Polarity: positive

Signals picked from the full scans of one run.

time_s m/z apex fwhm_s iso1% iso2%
229 683.079 1.7e1 5 - -
230 158.966 3.6e1 5 - -
230 130.968 2.8e1 4 - -
230 128.953 2.5e1 5 - -
231 338.551 3.3e1 4 - -
231 609.602 2.4e1 3 - -
231 603.145 4.7e1 6 - -
231 288.197 2.5e1 2 - -
232 567.956 4.3e1 3 - -
232 423.166 2.4e1 2 - -
232 987.324 1.2e1 4 - -
233 592.123 5.9e1 3 - -
233 1693.461 5.7e1 2 - -
233 1182.221 4.8e1 2 - -
233 587.141 4.1e1 3 - -
233 1131.337 3.4e1 2 - -
233 1695.472 2.3e1 2 - -
233 302.214 2.0e1 4 - -
235 349.153 1.8e1 6 - -
235 1884.396 3.3e1 3 - -
235 663.083 2.0e1 5 - -
235 448.115 2.0e1 5 - -
235 645.191 1.5e1 5 - -
235 629.163 1.2e1 5 - -
236 633.147 3.8e1 4 - -
236 545.049 2.8e1 4 - -
236 333.050 2.3e1 4 - -
236 634.142 1.9e1 3 - -
237 625.156 2.5e1 4 - -
237 325.060 1.2e1 5 - -
237 325.146 3.4e1 3 - -
238 640.280 5.8e1 4 - -
238 365.151 3.2e1 3 - -
238 728.199 1.6e1 4 - -
238 201.015 1.5e1 4 - -
238 177.057 1.3e1 4 - -
239 175.153 4.7e1 5 - -
239 158.966 4.6e1 8 - -
239 130.969 3.0e1 6 - -
239 635.316 1.5e1 3 - -
240 128.957 2.5e1 11 - -
240 632.981 2.0e1 2 - -
240 407.193 1.2e1 4 - -
241 355.069 2.5e1 4 - -
243 451.131 5.6e1 4 - -
243 1182.245 3.0e1 2 - -
244 596.165 2.9e1 3 - -
244 478.575 2.5e1 2 - -
244 475.284 2.2e1 2 - -
244 102.092 1.9e1 4 - -
245 433.114 4.9e1 6 - -
245 581.165 3.7e1 5 - -
245 699.126 2.8e1 3 - -
245 613.182 3.4e1 4 - -
245 734.083 1.9e1 2 - -
246 592.271 2.3e1 7 - -
247 842.106 2.1e1 3 - -
247 130.972 2.2e1 6 - -
248 589.292 2.1e1 3 - -
248 727.238 1.3e1 3 - -
248 691.658 3.1e1 2 - -
249 588.154 2.2e1 3 - -
249 642.295 1.6e1 4 - -
249 589.613 1.1e1 4 - -
249 1167.272 2.0e1 3 - -
249 529.134 2.0e1 4 - -
250 619.087 5.8e1 4 42 -
250 310.046 2.5e1 4 - -
250 1749.408 2.2e1 3 - -
250 1186.234 2.2e1 3 - -
250 141.059 1.3e1 4 - -
250 592.615 4.5e1 4 - -
250 1151.298 2.8e1 3 - -
251 665.087 3.2e1 5 - -
251 635.133 1.2e1 4 - -
251 159.104 3.1e1 4 - -
251 700.382 2.3e1 3 - -
251 335.144 1.4e1 2 - -
252 177.056 2.9e1 3 - -
252 558.261 1.7e1 3 - -
253 634.225 4.0e1 3 - -
253 155.003 1.5e1 4 - -
253 158.009 1.1e1 4 - -
254 158.964 5.6e1 10 - -
254 757.223 5.4e1 5 47 -
254 111.021 2.7e1 7 - -
254 115.965 1.1e1 5 - -
255 581.151 2.4e1 7 - -
256 341.139 2.4e1 3 - -
257 1836.422 3.8e1 3 - -
257 346.240 2.3e1 3 - -
257 261.066 2.0e1 5 - -
257 1240.258 1.4e1 3 - -
257 1211.324 3.0e1 4 - -
258 529.049 3.9e1 4 - -
258 325.054 2.4e1 3 - -
258 738.081 1.7e1 4 - -
258 528.033 1.1e1 3 - -
258 918.389 2.2e1 7 - -
259 577.156 5.5e1 3 - -
259 666.218 2.9e1 2 - -
259 578.174 1.6e1 4 - -
259 338.090 1.5e1 4 - -
259 185.990 1.2e1 3 - -
259 788.244 1.1e1 4 - -
260 111.020 2.1e1 4 - -
260 102.093 2.0e1 17 - -
260 128.956 3.5e1 5 - -
260 155.004 1.9e1 7 - -
261 608.969 4.1e1 3 - -
262 593.158 5.7e1 5 - -
262 111.022 2.8e1 5 - -
262 518.220 2.5e1 6 - -
262 395.100 2.3e1 3 - -
262 795.148 2.0e1 4 - -
263 1515.405 6.0e1 2 - -
263 197.086 5.6e1 3 - -
263 337.070 5.1e1 3 - -
263 664.081 4.5e1 5 - -
263 779.182 3.9e1 3 - -
263 202.093 3.3e1 5 - -
263 612.187 2.0e1 3 - -
263 516.304 1.8e1 2 - -
264 1545.425 5.1e1 3 - -
264 794.114 1.5e1 2 - -
265 801.201 6.1e1 3 - -
265 623.159 1.7e1 5 - -
265 421.068 1.5e1 7 - -
265 821.205 1.5e1 4 - -
265 158.007 1.1e1 4 - -
265 785.200 4.9e1 3 - -
265 647.165 4.7e1 3 - -
265 803.207 2.3e1 4 - -
265 633.162 1.7e1 4 - -
265 725.165 1.5e1 4 - -
266 219.107 4.8e1 3 - -
266 732.658 1.6e1 3 - -
266 1466.320 1.6e1 4 - -
266 340.055 2.0e1 5 - -
267 102.093 1.9e1 4 - -
267 804.117 1.8e1 4 - -
268 565.161 4.6e1 6 - -
268 130.971 3.1e1 15 - -
268 155.003 2.3e1 3 - -
268 248.980 1.1e1 3 - -
268 158.963 5.5e1 8 - -
269 736.760 4.1e1 4 - -
269 127.042 1.2e1 4 - -
270 843.218 1.3e1 3 - -
270 536.241 4.6e1 7 - -
270 514.909 4.2e1 3 73 -
270 177.063 1.2e1 4 - -
270 100.510 1.1e1 7 - -
271 627.188 3.6e1 4 - -
271 655.141 1.8e1 2 - -
271 778.099 1.3e1 3 - -
271 115.971 1.2e1 7 - -
272 612.173 1.8e1 5 - -
273 158.966 5.8e1 21 - -
273 497.226 1.8e1 3 - -
273 102.094 2.1e1 4 - -
274 186.965 2.7e1 5 - -
274 114.972 1.3e1 3 - -
276 462.273 2.9e1 2 - -
276 612.183 2.2e1 6 - -
277 370.252 5.5e1 4 - -
277 113.965 5.3e1 9 - -
277 128.955 3.8e1 24 - -
277 110.019 1.2e1 17 - -
277 363.143 3.4e1 3 - -
278 342.222 3.9e1 3 - -
278 611.169 5.6e1 5 - -
278 356.242 3.1e1 4 - -
278 591.123 2.0e1 3 - -
279 431.257 1.3e1 4 - -
279 505.203 5.7e1 3 - -
280 324.139 3.7e1 3 - -
281 668.188 1.4e1 3 - -
281 165.059 2.3e1 3 - -
282 130.968 2.8e1 2 - -
282 597.168 2.2e1 5 - -
283 155.007 2.3e1 9 - -
283 102.093 2.1e1 27 - -
284 340.081 3.5e1 5 - -
285 596.169 4.3e1 7 - -
286 577.985 1.1e1 4 - -
286 158.004 1.9e1 4 - -
289 111.021 3.7e1 25 - -
289 207.067 5.9e1 2 - -
289 758.035 5.3e1 3 - -
290 758.693 3.3e1 2 - -
290 147.048 4.5e1 5 - -
290 428.080 3.7e1 3 - -
290 165.058 1.6e1 3 - -
290 429.073 1.6e1 3 - -
291 854.152 6.3e1 4 - -
291 1625.350 4.5e1 3 55 -
291 833.216 3.4e1 4 - -
291 795.125 5.1e1 3 - -
291 800.207 5.1e1 3 - -
